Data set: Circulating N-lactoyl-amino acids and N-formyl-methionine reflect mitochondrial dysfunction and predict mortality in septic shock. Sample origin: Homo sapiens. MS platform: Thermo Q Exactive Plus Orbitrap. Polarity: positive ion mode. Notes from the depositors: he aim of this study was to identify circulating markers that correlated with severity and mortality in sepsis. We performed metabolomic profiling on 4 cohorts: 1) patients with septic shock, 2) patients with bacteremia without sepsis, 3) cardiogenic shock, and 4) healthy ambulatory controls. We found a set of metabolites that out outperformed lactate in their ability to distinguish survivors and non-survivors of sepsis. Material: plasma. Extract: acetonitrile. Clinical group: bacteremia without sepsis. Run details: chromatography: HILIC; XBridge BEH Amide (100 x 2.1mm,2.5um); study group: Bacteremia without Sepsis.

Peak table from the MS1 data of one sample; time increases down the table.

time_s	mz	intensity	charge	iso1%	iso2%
238	174.998	3.8e4	-	-	-
238	339.038	3.0e4	-	-	-
239	104.992	2.7e5	-	-	-
239	75.055	2.1e5	-	-	-
239	99.092	4.4e4	-	-	-
241	146.059	1.7e5	-	-	-
241	73.076	1.7e5	-	-	-
241	132.102	9.5e4	-	-	-
241	160.133	8.8e4	-	-	-
241	128.954	6.1e4	-	-	-
241	107.967	5.0e4	-	-	-
241	139.988	4.7e4	-	-	-
242	244.154	3.8e5	1	12	-
242	307.020	2.8e5	-	-	-
242	533.091	1.2e5	-	-	-
242	158.154	3.1e4	-	-	-
243	265.035	4.0e5	-	-	-
243	157.076	2.6e5	-	-	-
243	143.073	1.5e5	-	-	-
243	158.084	9.8e4	-	-	-
243	395.195	7.6e4	-	-	-
243	491.106	7.1e4	-	-	-
243	536.250	5.4e4	-	-	-
243	173.071	5.1e4	-	-	-
243	112.087	2.9e4	-	-	-
244	431.169	7.1e5	1	30	-
244	130.065	5.9e5	-	-	-
244	679.222	2.6e5	1	47	-
244	338.150	2.2e5	-	-	-
244	380.256	1.5e5	-	-	-
244	115.054	1.5e5	-	-	-
244	119.068	1.5e5	-	-	-
244	142.065	1.4e5	-	-	-
244	74.024	1.3e5	-	-	-
244	160.076	1.1e5	-	-	-
244	221.092	9.2e4	-	-	-
244	927.274	7.5e4	-	-	-
244	353.171	5.1e4	-	-	-
245	475.133	6.6e5	1	27	-
245	206.095	6.4e5	-	-	-
245	701.204	4.5e5	1	35	-
245	170.060	4.3e5	-	-	-
245	117.057	3.0e5	-	-	-
245	453.151	2.1e5	-	-	-
245	126.012	2.0e5	-	-	-
245	189.067	2.0e5	-	-	-
245	333.078	1.6e5	-	-	-
245	228.076	1.3e5	-	-	-
245	360.132	1.2e5	-	-	-
245	203.081	9.7e4	-	-	-
245	487.088	8.8e4	-	-	-
245	607.312	8.8e4	-	-	-
245	200.140	8.2e4	-	-	-
245	235.071	8.2e4	-	-	-
245	224.095	8.1e4	-	-	-
245	79.054	8.0e4	-	-	-
245	317.161	7.8e4	-	-	-
245	174.112	5.0e4	-	-	-
245	787.604	4.1e4	-	-	-
245	87.046	3.9e4	-	-	-
247	86.096	9.6e5	-	-	-
247	281.031	4.7e5	-	-	-
247	102.046	1.6e5	-	-	-
247	408.179	1.3e5	-	-	-
247	314.148	1.2e5	-	-	-
247	158.118	1.2e5	-	-	-
247	375.085	1.0e5	-	-	-
247	417.166	9.8e4	-	-	-
247	501.199	8.8e4	-	-	-
247	174.055	8.2e4	-	-	-
247	300.134	8.0e4	-	-	-
247	640.211	7.3e4	-	-	-
247	182.081	7.1e4	-	-	-
247	528.198	7.0e4	-	-	-
247	334.137	6.5e4	-	-	-
247	78.046	6.3e4	-	-	-
247	266.106	6.0e4	-	-	-
247	288.087	5.4e4	-	-	-
247	355.004	5.1e4	-	-	-
247	759.572	4.7e4	-	-	-
247	95.060	4.5e4	-	-	-
247	422.195	4.2e4	-	-	-
247	402.238	4.1e4	-	-	-
247	145.076	4.0e4	-	-	-
248	91.054	8.7e5	1	8	-
248	190.086	6.2e5	-	-	-
248	207.113	5.2e5	-	-	-
248	94.065	5.0e5	-	-	-
248	144.102	4.6e5	-	-	-
248	436.122	3.5e5	1	20	-
248	77.038	3.3e5	-	-	-
248	477.213	3.0e5	1	45	-
248	359.112	2.7e5	-	-	-
248	192.105	2.6e5	-	-	-
248	93.070	2.5e5	-	-	-
248	148.076	2.3e5	-	-	-
248	79.054	1.9e5	-	-	-
248	203.053	1.9e5	-	-	-
248	105.070	1.7e5	-	-	-
248	175.079	1.7e5	-	-	-
248	167.260	1.7e5	-	-	-
248	164.925	1.6e5	-	-	-
248	282.027	1.6e5	-	-	-
248	119.073	1.5e5	-	-	-
248	409.066	1.4e5	-	-	-
248	303.170	1.1e5	-	-	-
248	104.062	1.0e5	-	-	-
248	448.077	9.7e4	-	-	-
248	99.067	9.7e4	-	-	-
248	358.115	9.3e4	-	-	-
248	662.192	8.9e4	-	-	-
248	583.255	8.4e4	-	-	-
248	285.123	7.8e4	-	-	-
248	116.082	7.6e4	-	-	-
248	176.128	6.9e4	-	-	-
248	479.200	6.2e4	-	-	-
248	760.583	5.7e4	-	-	-
248	154.061	5.6e4	-	-	-
248	378.240	5.3e4	-	-	-
248	304.059	5.2e4	-	-	-
248	446.135	5.0e4	-	-	-
248	130.097	4.7e4	-	-	-
248	98.097	4.6e4	-	-	-
248	364.142	3.6e4	-	-	-
249	253.056	5.8e5	-	-	-
249	397.111	4.3e5	1	17	-
249	136.076	3.2e5	-	-	-
249	234.167	3.2e5	-	-	-
249	85.028	3.0e5	-	-	-
249	247.048	3.0e5	-	-	-
249	291.031	2.6e5	-	-	-
249	359.124	2.5e5	-	-	-
249	337.142	1.9e5	-	-	-
249	175.119	1.8e5	-	-	-
249	281.113	1.7e5	-	-	-
249	214.144	1.4e5	-	-	-
249	303.095	1.4e5	-	-	-
249	236.171	1.4e5	-	-	-
249	623.182	1.3e5	-	-	-
249	494.080	1.3e5	-	-	-
249	455.069	1.2e5	-	-	-
249	135.003	1.1e5	-	-	-
249	226.024	1.1e5	-	-	-
249	219.077	1.1e5	-	-	-
249	156.077	9.8e4	-	-	-
249	261.094	9.1e4	-	-	-
249	275.124	8.9e4	-	-	-
249	605.296	8.1e4	-	-	-
249	71.049	7.4e4	-	-	-
249	290.035	7.2e4	-	-	-
249	112.051	7.0e4	-	-	-
249	584.171	6.1e4	-	-	-
249	312.155	6.1e4	-	-	-
249	117.066	4.6e4	-	-	-
250	296.149	1.9e5	-	-	-
250	257.155	1.5e5	-	-	-
250	149.019	1.4e5	-	-	-
250	204.042	1.3e5	-	-	-
250	646.415	1.3e5	1	58	-
250	302.196	1.2e5	-	-	-
250	116.071	9.5e4	-	-	-
250	330.098	5.0e4	-	-	-
251	591.318	3.8e5	1	52	-
251	268.009	2.0e5	-	-	-
251	138.013	1.4e5	-	-	-
251	203.139	1.3e5	-	-	-
251	133.098	7.0e4	-	-	-
251	270.006	5.5e4	-	-	-
251	96.922	5.2e4	-	-	-
251	256.118	5.0e4	-	-	-
251	101.035	4.5e4	-	-	-
251	260.076	3.6e4	-	-	-
252	589.302	4.0e5	1	42	-
252	246.108	2.8e5	-	-	-
252	758.569	1.2e5	-	-	-
252	361.166	1.1e5	-	-	-
252	226.082	1.0e5	-	-	-
252	451.136	9.2e4	-	-	-
252	159.076	5.1e4	-	-	-
252	693.362	5.0e4	-	-	-
252	782.568	5.0e4	-	-	-
252	127.086	3.7e4	-	-	-
254	138.066	4.8e4	-	-	-
254	587.286	4.2e4	-	-	-
255	114.066	4.7e5	-	-	-
255	115.087	4.3e5	1	13	-
255	80.948	3.1e5	-	-	-
255	329.142	2.6e5	-	-	-
255	363.126	1.9e5	-	-	-
255	173.129	1.9e5	-	-	-
255	250.038	1.3e5	-	-	-
255	319.116	1.2e5	-	-	-
255	117.114	1.1e5	-	-	-
255	192.040	7.8e4	-	-	-
255	387.100	7.2e4	-	-	-
255	291.983	6.6e4	-	-	-
255	178.123	5.7e4	-	-	-
255	73.028	5.2e4	-	-	-
255	468.237	5.0e4	-	-	-
255	588.290	5.0e4	-	-	-
